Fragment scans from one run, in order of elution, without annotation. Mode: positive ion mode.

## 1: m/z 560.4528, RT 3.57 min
m/z        RA (%)
=====================
133.0881   100.0
173.0815   88.1
174.0288   64.4
235.0826   83.0
239.1206   62.7
246.8275   74.6
247.0870   74.6
276.8575   84.7
305.2367   83.0
333.3418   74.6
396.1147   84.7
406.8909   64.4
407.0153   66.1
409.0530   83.0
411.9960   79.7
415.1440   93.2
461.1750   69.5
472.7840   74.6
483.4997   74.6
557.6121   66.1
557.8428   93.2
558.3466   64.4

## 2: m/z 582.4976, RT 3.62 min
m/z        RA (%)
=====================
131.0325   83.8
164.1005   70.6
168.0698   73.5
174.0838   79.4
215.0785   72.1
226.0734   77.9
243.1556   60.3
302.1851   76.5
335.1749   60.3
362.2144   72.1
375.7321   70.6
388.8497   64.7
392.0146   80.8
467.1418   67.6
494.2866   76.5
515.3368   72.1
516.9189   67.6
526.1155   77.9
553.2227   85.3
560.8348   67.6
579.8441   66.2
580.3327   100.0

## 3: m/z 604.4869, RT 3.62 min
m/z        RA (%)
=====================
213.1105   39.4
250.0921   55.3
298.1141   48.9
316.2493   61.7
333.1745   51.1
402.8750   44.7
405.0985   54.3
407.0953   43.6
430.9934   68.1
522.9211   42.6
532.6573   56.4
541.8950   50.0
544.8346   57.5
545.1561   43.6
564.6154   50.0
584.3295   44.7
594.8374   41.5
601.2261   41.5
601.8593   45.7
601.9288   53.2
602.3524   100.0
602.8469   61.7

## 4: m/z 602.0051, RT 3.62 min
m/z        RA (%)
=====================
135.0046   55.2
153.0921   87.9
183.0701   70.7
309.1912   68.9
330.8469   60.3
369.0895   63.8
370.9649   77.6
453.1640   100.0
463.1681   51.7
463.2537   60.3
466.2821   51.7
487.2341   51.7
493.0664   70.7
526.5628   65.5
539.9006   62.1
542.1915   67.2
565.1072   89.6
572.7861   93.1
588.0244   58.6
592.3748   68.9
593.3516   87.9
599.8949   65.5

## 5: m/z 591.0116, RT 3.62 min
m/z        RA (%)
=====================
179.0675   56.6
265.1644   45.8
273.1091   45.8
283.1765   59.0
284.1048   43.4
327.2341   43.4
339.2012   43.4
346.0588   42.2
365.1779   41.0
373.0641   55.4
419.1669   49.4
436.0974   49.4
449.2883   43.4
449.7819   79.5
529.5805   75.9
530.3730   68.7
537.2963   55.4
587.6818   57.8
588.2029   54.2
588.4175   50.6
589.1780   50.6
589.2864   100.0

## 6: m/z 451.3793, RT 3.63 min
m/z        RA (%)
=====================
135.0439   34.2
249.0800   46.3
253.2106   39.0
267.1542   48.8
305.1774   46.3
306.0539   36.6
332.9457   32.9
358.8898   50.0
358.9840   56.1
361.0529   29.3
364.9232   40.3
365.0639   54.9
366.1634   40.3
366.8567   40.3
369.1315   36.6
381.0736   70.8
391.2743   36.6
394.1167   58.6
430.9479   42.7
435.2492   41.5
449.2503   100.0
449.3727   30.5

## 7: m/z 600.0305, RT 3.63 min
m/z        RA (%)
=====================
159.0625   70.4
211.1052   77.8
222.1505   92.6
285.0819   79.6
330.1018   77.8
362.9987   74.1
408.1076   70.4
418.4991   100.0
442.1849   75.9
452.1353   70.4
465.1142   79.6
471.1108   72.2
483.1713   90.8
511.5586   88.9
522.4662   87.1
526.5126   77.8
556.6865   70.4
561.1505   83.4
589.6901   90.8
590.8503   77.8
597.4144   79.6
598.1905   81.5

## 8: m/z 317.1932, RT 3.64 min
m/z        RA (%)
=====================
119.0851   66.7
140.0350   71.8
155.0233   65.4
162.0298   64.1
184.0676   50.0
185.0379   59.0
214.1400   47.4
219.1095   73.0
228.1304   61.5
239.0313   56.4
259.0538   56.4
277.0494   47.4
283.1532   84.6
291.0996   78.2
291.9013   60.3
297.1770   57.7
299.0941   55.1
301.2417   48.7
306.0888   91.0
308.1077   70.5
315.1005   96.1
315.2255   100.0

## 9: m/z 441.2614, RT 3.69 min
m/z        RA (%)
=====================
133.0881   100.0
166.0921   77.7
182.1345   74.1
210.1062   58.8
289.0190   63.6
297.1016   61.2
309.0969   53.0
309.2438   57.7
337.3022   54.1
348.1868   51.8
350.9024   53.0
353.1235   64.7
381.0929   63.6
396.9228   61.2
398.2281   56.5
407.2722   58.8
423.9795   51.8
424.2049   55.3
424.2418   61.2
427.1524   58.8
438.2734   51.8
439.2718   91.8

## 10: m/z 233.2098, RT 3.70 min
m/z        RA (%)
=====================
144.9560   81.1
154.9837   22.6
173.0589   52.8
174.9749   75.5
190.0597   77.3
190.9633   79.2
191.0677   69.8
192.9767   100.0
205.0837   67.9
207.0087   94.3
213.0554   69.8
215.0261   64.2
231.0971   54.7
231.1264   79.2

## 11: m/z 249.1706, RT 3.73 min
m/z        RA (%)
=====================
87.9726    60.5
115.9576   42.0
116.1055   9.9
131.9634   50.6
139.0337   76.6
149.1712   58.0
170.1709   27.2
189.0516   23.5
203.1393   48.2
207.0144   56.8
217.1494   100.0
219.0977   79.0
219.2126   7.4
225.7863   33.3
226.0405   54.3
233.0673   61.7
234.0738   48.2
247.0712   69.1

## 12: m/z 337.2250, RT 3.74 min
m/z        RA (%)
=====================
141.9178   100.0
148.0845   64.8
165.9946   92.6
199.9137   66.7
231.1152   53.7
277.0659   51.9
292.0849   22.2
301.8774   61.1
302.9708   81.5
306.0784   48.1
316.9189   77.8
335.1823   44.4
335.2114   74.1

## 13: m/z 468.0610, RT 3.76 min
m/z        RA (%)
=====================
199.1285   57.0
210.1179   46.5
221.1331   42.1
243.1542   45.6
252.1640   47.4
256.8235   43.0
257.8130   41.2
265.1388   46.5
265.1644   54.4
279.0469   37.7
301.8362   100.0
309.1880   41.2
323.8742   51.8
341.2347   37.7
391.1803   36.8
393.2017   37.7
418.3896   40.4
424.1314   43.0
462.2527   50.9
464.1154   38.6
464.3898   40.4
466.2826   40.4

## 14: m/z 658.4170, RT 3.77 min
m/z        RA (%)
=====================
104.1073   51.0
106.9915   67.0
140.0421   44.0
153.0578   46.0
163.0726   57.0
181.0524   66.0
182.0487   53.0
189.0080   42.0
205.0525   42.0
291.0693   45.0
307.0750   42.0
322.0542   49.0
326.0954   47.0
339.1503   45.0
343.1053   100.0
344.0966   46.0
405.1671   53.0
453.1095   46.0
482.2582   50.0
498.2364   51.0
587.9575   42.0
590.2514   74.0

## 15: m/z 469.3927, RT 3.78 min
m/z        RA (%)
=====================
133.0850   42.4
135.0926   39.0
140.9738   42.4
144.0759   39.8
177.1117   47.5
199.0034   38.1
199.1157   86.4
210.1208   44.9
219.1185   39.8
221.1348   46.6
221.1614   47.5
251.1192   39.8
265.1614   93.2
276.1661   46.6
287.1596   52.5
301.8397   48.3
412.0083   40.7
450.2594   40.7
459.2545   46.6
461.3163   40.7
467.2599   100.0
469.3879   57.6

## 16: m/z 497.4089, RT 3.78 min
m/z        RA (%)
=====================
99.0701    69.2
123.0454   73.8
133.0836   84.6
152.0110   69.2
162.0680   70.8
210.1150   72.3
217.0646   78.5
305.0978   73.8
309.1741   90.8
345.1714   67.7
390.9285   67.7
408.9647   67.7
437.2163   61.5
438.9196   61.5
451.1844   76.9
477.3160   64.6
479.6793   100.0
482.2320   61.5
491.2792   70.8
491.9456   63.1
492.2852   70.8
495.3094   96.9

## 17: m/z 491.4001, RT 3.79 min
m/z        RA (%)
=====================
133.0927   65.1
205.0810   62.1
221.1436   65.1
245.0646   63.6
250.1396   66.6
254.1426   80.3
280.1548   74.2
295.1605   71.2
299.1700   69.7
313.1612   59.1
325.6994   87.9
334.1561   62.1
348.1685   75.7
389.7924   96.9
400.4868   66.6
413.2248   62.1
433.3723   63.6
437.9322   59.1
439.1447   71.2
449.2382   65.1
486.7649   100.0
489.2703   95.4

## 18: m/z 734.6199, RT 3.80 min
m/z        RA (%)
=====================
144.0712   77.6
201.1198   58.6
224.0796   58.6
271.0975   82.8
281.0914   55.2
284.0917   55.2
354.1453   65.5
355.7009   62.1
368.9561   53.5
375.2043   81.1
382.9560   60.4
391.1646   58.6
413.3098   62.1
433.1818   55.2
455.9814   86.2
574.8506   58.6
685.2534   63.8
688.6170   96.5
731.8601   60.4
731.9623   100.0
732.3231   58.6
732.7431   82.8

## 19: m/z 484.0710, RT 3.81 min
m/z        RA (%)
=====================
97.0310    55.4
122.0631   75.0
159.9749   50.0
188.1064   100.0
220.0857   48.9
233.1313   60.9
243.1310   54.3
243.1528   50.0
276.1642   82.6
301.0451   54.3
307.9683   56.5
372.1006   57.6
385.7177   57.6
404.2185   57.6
409.2263   52.2
422.9644   50.0
441.1526   48.9
456.8443   70.7
465.2692   50.0
469.2649   52.2
477.2856   50.0
478.2772   55.4

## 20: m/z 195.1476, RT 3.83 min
m/z        RA (%)
=====================
97.9996    41.1
117.9524   39.7
124.0761   50.7
125.9693   78.1
131.0053   46.6
134.9678   27.4
141.9559   50.7
148.0338   23.3
148.9867   50.7
151.0924   60.3
151.1218   61.7
153.9551   54.8
154.9616   61.7
155.9688   100.0
158.9247   39.7
164.0421   49.3
177.1134   53.4
177.1452   41.1
178.8494   69.9
179.9928   46.6
182.0675   69.9
193.1030   67.2

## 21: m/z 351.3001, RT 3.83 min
m/z        RA (%)
=====================
111.0801   80.8
118.9225   78.8
175.0567   84.6
180.0809   100.0
211.1286   69.2
235.0797   80.8
253.0400   59.6
254.0253   73.1
258.9452   65.4
267.0440   73.1
273.0306   88.5
275.0662   67.3
286.0637   57.7
295.8891   90.4
306.2040   65.4
325.8862   82.7
331.1406   71.2
332.1805   65.4
333.2076   80.8
333.9125   65.4
334.9605   71.2
349.1967   80.8

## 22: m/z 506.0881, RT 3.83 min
m/z        RA (%)
=====================
133.0888   46.1
134.0885   55.8
199.1270   51.9
210.0026   44.2
210.1151   54.8
221.1377   54.8
243.1531   100.0
262.9467   45.2
265.1583   49.0
276.1463   49.0
287.1744   62.5
293.1369   42.3
309.1889   42.3
325.0678   46.1
364.9427   42.3
415.2699   46.1
420.0356   52.9
430.0073   42.3
441.1986   44.2
450.0399   47.1
459.1266   43.3
504.2681   43.3

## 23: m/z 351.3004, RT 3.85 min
m/z        RA (%)
=====================
101.8741   37.0
107.0574   39.0
127.1444   33.0
149.1349   37.0
183.0164   39.0
191.1091   43.0
195.1489   42.0
197.0435   35.0
205.0981   47.0
218.1800   36.0
235.1712   34.0
261.0851   40.0
264.1289   37.0
272.1403   36.0
291.0761   40.0
302.0921   48.0
311.0942   47.0
317.1987   40.0
317.2235   55.0
333.1966   38.0
349.1493   35.0
349.1963   100.0

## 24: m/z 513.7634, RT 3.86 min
m/z        RA (%)
=====================
131.0508   43.2
198.2127   48.1
243.1473   66.7
257.0755   44.5
266.1506   60.5
274.9507   64.2
289.9027   43.2
308.1498   50.6
334.9896   43.2
335.9116   59.3
337.2074   100.0
338.1946   58.0
394.2914   48.1
409.0935   53.1
409.1257   45.7
413.2248   53.1
415.2374   50.6
425.1524   46.9
469.1958   67.9
485.8215   43.2
507.3288   63.0
511.2772   74.1

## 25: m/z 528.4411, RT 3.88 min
m/z        RA (%)
=====================
104.1072   69.5
175.1144   65.2
177.1133   63.7
199.1212   66.7
205.0467   69.5
205.1151   69.5
210.9608   66.7
267.1576   66.7
267.9452   59.4
271.1694   63.7
284.0042   69.5
310.1892   59.4
310.6941   60.9
328.1383   65.2
344.0483   86.9
345.1453   56.5
367.0626   63.7
376.9828   57.9
384.9908   95.6
408.8396   100.0
503.3253   62.3
526.3193   63.7

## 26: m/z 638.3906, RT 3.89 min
m/z        RA (%)
=====================
97.9562    52.7
228.9094   60.8
262.9497   56.8
275.0494   55.4
291.0826   59.5
343.9745   82.5
388.0969   63.5
389.9649   66.2
393.1777   63.5
428.0369   54.1
440.1479   86.5
441.1606   100.0
458.1632   58.1
500.6683   62.2
504.1470   64.9
511.0954   60.8
549.1682   59.5
562.6647   55.4
578.0843   62.2
593.1743   66.2
621.3458   58.1
636.2313   59.5

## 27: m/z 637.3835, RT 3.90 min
m/z        RA (%)
=====================
176.0398   61.3
181.0516   71.0
186.1384   79.0
189.0188   71.0
219.0800   79.0
220.1297   54.8
288.8329   82.2
313.1081   51.6
379.2345   62.9
388.1478   100.0
396.9703   51.6
456.0574   62.9
471.1843   80.6
483.9808   56.4
490.2958   58.0
493.2962   48.4
505.0676   61.3
534.1602   54.8
546.8531   75.8
577.2617   54.8
579.2903   93.5
596.1630   100.0

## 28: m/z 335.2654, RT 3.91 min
m/z        RA (%)
=====================
167.0705   100.0
174.0287   57.8
187.9343   63.8
189.8513   30.1
216.8417   49.4
233.0065   61.4
241.0782   32.5
245.0675   41.0
277.0229   33.7
290.0312   42.2
291.0996   42.2
292.1597   53.0
293.0310   34.9
294.0264   47.0
297.3074   47.0
299.1663   57.8
299.7034   72.2
305.0836   53.0
315.1499   39.7
323.0473   42.2
325.1105   49.4
333.1927   26.5

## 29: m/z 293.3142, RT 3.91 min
m/z        RA (%)
=====================
103.0542   27.5
134.9561   33.3
141.9960   18.3
147.1103   39.2
160.1338   100.0
160.1560   30.8
161.0562   30.0
161.1345   47.5
163.0851   35.8
188.0898   44.2
189.0571   38.3
204.9241   28.3
220.1090   44.2
220.9985   34.2
228.0402   40.8
235.2961   18.3
249.1083   33.3
250.9740   32.5
263.9605   35.8
273.1848   30.0
273.2195   30.0
291.1743   52.5

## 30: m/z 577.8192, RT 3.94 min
m/z        RA (%)
=====================
102.0669   72.5
124.9575   68.1
177.1097   75.3
199.1213   69.6
243.1451   69.6
283.1801   68.1
285.1927   69.6
287.1933   100.0
338.9194   78.3
343.0159   66.7
349.1381   69.6
403.1111   75.3
415.1927   75.3
419.2243   76.8
449.2339   72.5
485.9705   72.5
495.6504   72.5
504.0624   63.8
533.2826   63.8
535.1392   62.3
549.3270   68.1
575.6379   78.3

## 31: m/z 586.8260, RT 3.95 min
m/z        RA (%)
=====================
167.0757   41.4
188.0981   46.6
243.1465   44.0
254.1425   37.9
276.1660   35.3
278.1435   45.7
293.2083   38.8
331.2092   46.6
337.0173   35.3
346.7220   35.3
433.9149   36.2
441.2360   38.8
540.7983   44.8
564.6679   36.2
567.2808   37.1
570.3606   49.1
572.3296   44.8
579.6689   40.5
584.0222   38.8
584.3011   56.9
585.0324   100.0
585.3250   45.7

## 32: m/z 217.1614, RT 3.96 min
m/z        RA (%)
=====================
97.9976    89.8
135.1157   71.4
169.0153   73.5
180.0621   89.8
185.7912   77.6
186.0109   87.8
186.0788   83.7
193.0006   98.0
193.9388   100.0
196.8173   69.4
199.1325   77.6
199.9476   67.4
201.0379   65.3
215.0466   87.8
215.0816   24.5
215.2012   81.6

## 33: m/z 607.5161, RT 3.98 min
m/z        RA (%)
=====================
102.0689   78.6
105.0555   68.6
133.0883   67.1
262.9273   100.0
265.1678   55.7
287.1786   60.0
299.0529   57.1
309.1845   65.7
330.0190   62.8
331.2020   100.0
334.0579   67.1
383.1389   60.0
441.1859   74.3
441.2778   57.1
485.7907   78.6
529.1415   62.8
544.8221   57.1
547.3235   57.1
549.1685   64.3
565.3490   61.4
574.3496   58.6
606.0026   62.8

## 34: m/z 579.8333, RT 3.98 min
m/z        RA (%)
=====================
167.0680   84.5
181.0460   81.1
235.1315   63.8
245.1019   100.0
257.1648   62.1
261.1108   82.7
281.1447   98.3
296.9714   75.9
310.0562   60.3
353.2060   75.9
358.0199   65.5
364.9616   72.4
385.1550   60.3
422.0972   84.5
427.0457   56.9
455.1319   77.6
492.1615   91.4
519.9002   63.8
527.2118   62.1
570.1801   100.0
578.2712   74.2
578.3328   67.2

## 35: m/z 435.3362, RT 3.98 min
m/z        RA (%)
=====================
145.1071   61.1
209.0837   70.4
211.0938   59.3
251.1602   81.5
260.0990   74.0
309.1285   77.8
321.1728   88.9
325.0497   59.3
328.1204   70.4
335.1716   92.6
379.2231   63.0
389.9651   81.5
391.2156   64.8
393.6949   100.0
394.2873   55.5
394.7379   57.4
404.6745   85.2
415.2535   77.8
419.2691   59.3
432.2504   77.8
433.1858   88.9
433.2533   75.9

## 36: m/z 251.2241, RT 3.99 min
m/z        RA (%)
=====================
115.0425   63.5
116.0220   37.6
125.9894   64.7
142.1787   31.8
150.0596   69.4
163.9809   54.1
177.1690   50.6
182.9652   31.8
193.9693   31.8
193.9970   55.3
207.0059   35.3
233.1100   60.0
233.1525   48.2
237.0820   47.0
249.1040   48.2
249.1499   100.0

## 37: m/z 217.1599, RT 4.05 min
m/z        RA (%)
=====================
111.0823   100.0
128.9864   74.6
159.1230   67.8
179.1503   44.1
193.0036   59.3

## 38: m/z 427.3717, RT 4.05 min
m/z        RA (%)
=====================
175.0357   60.4
195.1046   58.3
210.1008   81.2
213.0847   75.0
213.1225   100.0
302.1026   89.6
313.2107   93.7
338.1985   97.9
353.3035   58.3
356.0877   64.6
366.3050   83.3
368.8494   79.2
372.2083   39.6
372.3503   20.8
383.2600   70.8
385.2257   81.2
401.1245   93.7
409.2105   75.0
411.3868   45.8
425.2914   85.4

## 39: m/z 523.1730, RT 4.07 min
m/z        RA (%)
=====================
102.0711   55.2
133.0844   100.0
168.1140   56.1
208.1212   59.5
210.1138   49.1
235.7912   51.8
243.1574   57.8
285.1392   44.0
309.1938   50.9
323.1337   50.0
361.1934   46.6
401.1443   57.8
409.1058   44.0
437.2229   47.4
489.4819   48.3
498.5049   53.5
515.1616   44.8
516.2890   47.4
517.2275   42.3
521.2961   67.2
521.5428   47.4
521.5989   54.3

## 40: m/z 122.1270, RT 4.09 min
m/z        RA (%)
=====================
103.9571   45.4
106.0648   100.0
106.9257   63.6

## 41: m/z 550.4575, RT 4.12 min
m/z        RA (%)
=====================
102.0690   42.2
124.0783   43.1
144.0807   54.3
146.0939   43.1
177.1081   51.7
188.0955   42.2
212.1359   43.1
215.1372   46.6
221.1348   55.2
243.1484   46.6
254.1427   52.6
302.1821   47.4
348.1129   42.2
422.7640   58.6
439.1073   45.7
503.1830   42.2
527.0066   44.8
533.8068   54.3
544.8503   47.4
545.3008   50.9
548.3158   51.7
548.8424   100.0

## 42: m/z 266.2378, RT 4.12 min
m/z        RA (%)
=====================
155.1053   86.4
167.1376   64.4
205.1295   61.0
206.1481   54.2
209.0752   67.8
219.1098   96.6
226.0199   30.5
227.0980   71.2
229.9977   100.0
244.0285   88.1
244.1156   81.3
247.0934   50.8
247.2373   52.5

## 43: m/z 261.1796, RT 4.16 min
m/z        RA (%)
=====================
139.0760   81.5
149.0085   33.3
155.0902   70.4
160.1057   75.9
175.0328   70.4
190.9632   27.8
201.0660   81.5
207.1003   46.3
223.0085   29.6
230.9761   68.5
246.0278   100.0

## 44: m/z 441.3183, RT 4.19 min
m/z        RA (%)
=====================
121.1174   100.0
140.1198   52.3
178.0653   69.2
211.1372   55.4
219.0124   67.7
223.0918   86.2
233.1555   50.8
297.9769   70.8
309.1670   69.2
338.1103   66.1
347.1667   52.3
356.0010   40.0
368.1920   50.8
391.2471   46.2
399.0903   46.2
399.1420   56.9
401.1041   63.1
421.8397   49.2
437.2245   43.1
439.1946   53.8
439.2739   60.0
439.3322   50.8

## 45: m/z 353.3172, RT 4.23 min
m/z        RA (%)
=====================
89.1203    48.3
97.9897    53.3
149.0935   76.7
183.0621   65.0
205.1522   66.7
249.1461   58.3
261.9667   90.0
295.1877   45.0
308.2091   80.0
309.8951   45.0
313.0308   63.3
316.1540   50.0
321.0657   80.0
321.2297   65.0
331.0897   70.0
331.1331   83.3
335.2954   73.3
341.1427   58.3
345.1602   100.0
351.1708   75.0
351.2080   46.7
351.2872   78.3

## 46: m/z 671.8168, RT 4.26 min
m/z        RA (%)
=====================
124.0871   88.4
133.0845   72.5
144.0782   82.6
188.1008   84.1
199.0916   63.8
243.1494   79.7
366.2244   75.3
408.2364   73.9
481.3232   66.7
485.3037   66.7
557.1849   66.7
584.0940   66.7
621.5938   73.9
624.4345   60.9
657.7471   82.6
658.7426   68.1
661.6055   66.7
666.1476   78.3
669.1346   62.3
669.1810   73.9
670.1320   100.0
670.1799   97.1

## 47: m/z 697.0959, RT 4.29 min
m/z        RA (%)
=====================
131.0804   82.8
175.1119   82.8
178.1157   75.9
190.1228   94.8
199.1184   91.4
265.1645   86.2
303.1718   81.1
353.2171   84.5
362.2109   94.8
375.1980   81.1
386.2135   93.1
443.1019   84.5
500.1477   100.0
500.3079   93.1
504.2811   98.3
529.6450   89.6
578.0892   96.5
679.2763   72.4
688.1415   74.1
693.6564   96.5
693.8898   86.2
694.5450   94.8

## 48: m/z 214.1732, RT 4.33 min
m/z        RA (%)
=====================
99.0423    37.3
119.0830   100.0
154.9763   92.2
172.9517   92.2

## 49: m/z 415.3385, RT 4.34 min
m/z        RA (%)
=====================
117.0702   41.3
125.0932   61.3
146.0240   100.0
165.0220   70.7
190.1229   44.0
193.0863   81.4
197.1105   66.7
221.0607   85.4
227.0888   46.7
227.1285   76.0
242.1949   53.4
245.0800   77.3
299.0907   46.7
316.9222   60.0
328.1024   69.3
345.0789   29.3
377.1105   36.0
396.3840   46.7
397.2203   46.7
398.1487   82.7
401.2794   46.7
413.2700   48.0

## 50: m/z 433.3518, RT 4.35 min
m/z        RA (%)
=====================
125.0950   27.1
135.0625   20.3
140.0703   20.3
171.1030   39.2
227.1266   51.7
227.1577   21.6
228.1323   19.8
231.1183   24.1
245.1371   100.0
295.3107   18.5
341.1426   18.5
346.2033   24.1
351.0067   25.0
372.1271   22.4
373.1642   22.4
397.2211   57.8
398.2400   26.3
399.2451   21.6
415.2341   46.6
416.2344   21.1
417.2354   20.3
431.2878   26.7

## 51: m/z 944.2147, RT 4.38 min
m/z        RA (%)
=====================
149.0668   67.2
183.0594   65.6
194.0857   65.6
219.0448   67.2
248.0857   71.6
266.0920   58.2
303.0749   65.6
387.1804   58.2
428.8155   56.7
485.1637   58.2
508.1894   64.2
544.9706   82.1
597.3591   56.7
607.4826   70.1
829.9078   100.0
833.2874   65.6
845.1786   64.2
850.1489   77.6
864.7553   58.2
887.4404   94.0
899.2869   64.2
933.1691   74.6

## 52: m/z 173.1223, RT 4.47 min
m/z        RA (%)
=====================
100.9443   75.0
120.0882   61.5
128.1109   84.6
132.0068   50.0
156.0979   100.0
171.0623   30.7
171.1326   90.3

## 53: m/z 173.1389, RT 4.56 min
m/z        RA (%)
=====================
90.9004    62.9
106.9648   72.6
110.0049   48.4
112.9881   50.0
130.9688   79.0
138.0175   54.8
140.9525   61.3
157.0815   79.0
158.0005   67.7
169.9246   100.0
173.1428   35.5

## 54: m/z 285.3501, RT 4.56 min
m/z        RA (%)
=====================
135.1203   61.1
150.9017   45.8
167.1452   58.3
175.0382   58.3
223.0681   58.3
223.0918   48.6
223.1364   56.9
225.9390   54.2
229.0480   52.8
240.1556   48.6
242.0990   81.9
247.2435   56.9
250.1459   63.9
261.2459   59.7
261.9668   52.8
262.9983   79.2
263.0887   69.4
265.1776   47.2
283.0295   47.2
283.1528   100.0
283.2036   59.7
283.2605   65.3

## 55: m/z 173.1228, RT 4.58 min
m/z        RA (%)
=====================
127.0771   100.0
131.0189   100.0
133.0032   72.2
136.9932   63.0
138.9494   51.8
148.0199   81.5
156.0135   83.3

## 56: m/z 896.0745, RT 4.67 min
m/z        RA (%)
=====================
240.2357   57.0
241.2359   37.6
331.2780   43.0
345.1676   40.9
363.0217   45.2
363.1013   48.4
365.1858   40.9
365.2767   100.0
366.2805   57.0
383.2518   44.1
385.2409   51.6
518.2772   47.3
541.1962   44.1
544.9102   38.7
558.0303   49.5
560.8964   39.8
598.1227   40.9
612.7708   45.2
753.8276   41.9
767.2490   40.9
834.5859   50.5
862.7086   48.4

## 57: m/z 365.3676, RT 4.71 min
m/z        RA (%)
=====================
98.9750    100.0
119.0006   67.3
126.0475   62.1
133.0950   50.0
153.0258   67.3
168.0751   70.7
169.1318   72.4
200.8856   31.0
201.8852   50.0
215.0174   41.4
240.2296   70.7
241.2298   39.7
243.0193   48.3
262.2173   74.2
271.7006   41.4
305.0213   63.8
305.8315   48.3
307.2678   65.5
307.9374   84.5
308.2649   67.3
337.8470   77.6
347.2335   91.4

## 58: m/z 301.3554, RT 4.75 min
m/z        RA (%)
=====================
137.0585   22.7
163.0218   51.3
171.1067   42.8
195.9613   41.2
211.0216   29.4
225.0905   18.5
240.2329   59.7
243.9850   21.9
260.9694   29.4
285.2667   29.4
298.8191   26.0
299.1823   100.0

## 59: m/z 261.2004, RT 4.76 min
m/z        RA (%)
=====================
142.0792   83.0
186.0952   70.2
204.1134   100.0
224.8965   76.5
230.2270   12.8
242.9263   68.1
247.7350   10.6
259.1309   97.8

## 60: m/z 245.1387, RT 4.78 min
m/z        RA (%)
=====================
112.0847   83.9
135.0001   62.9
147.1249   25.8
149.0182   53.2
150.9726   80.6
159.9522   79.0
160.9831   71.0
165.1013   77.4
171.1197   90.3
180.1369   100.0
182.9814   12.9
205.1351   64.5
208.1698   46.8
209.0981   75.8
209.9102   32.3
210.9609   74.2
211.1892   51.6
224.9203   56.4
227.1279   54.9
243.0410   59.7
243.1248   61.3

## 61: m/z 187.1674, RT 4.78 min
m/z        RA (%)
=====================
76.0245    25.0
97.9681    61.7
101.9745   50.0
114.9529   21.7
118.9984   50.0
125.9782   53.3
128.9863   100.0
130.0097   45.0
145.9303   71.7
145.9471   25.0
150.0304   53.3
165.0757   95.0
185.1192   76.7

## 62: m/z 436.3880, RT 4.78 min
m/z        RA (%)
=====================
146.1034   75.0
155.0953   54.3
158.9673   42.4
177.1134   32.6
235.0796   21.7
245.0765   100.0
259.0476   14.1
295.0032   47.8
296.0019   51.1
315.1678   43.5
324.1893   14.1
344.2331   58.7
355.8734   35.9
371.2144   28.3
378.2590   33.7
379.9481   40.2
400.2638   38.0
421.2556   41.3
432.7180   16.3
434.2259   44.6
434.2881   50.0
434.4664   60.9

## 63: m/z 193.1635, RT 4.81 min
m/z        RA (%)
=====================
119.0505   44.2
122.0916   35.8
133.9595   51.6
138.1268   100.0
146.9995   46.3
149.0547   50.5
157.0765   55.8
159.1104   8.4
165.0732   48.4
167.9771   42.1
172.0058   44.2
172.9779   41.1
175.0988   44.2
191.1174   38.9
191.1586   46.3

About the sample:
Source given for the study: Homo sapiens
Instrument: maXis
Data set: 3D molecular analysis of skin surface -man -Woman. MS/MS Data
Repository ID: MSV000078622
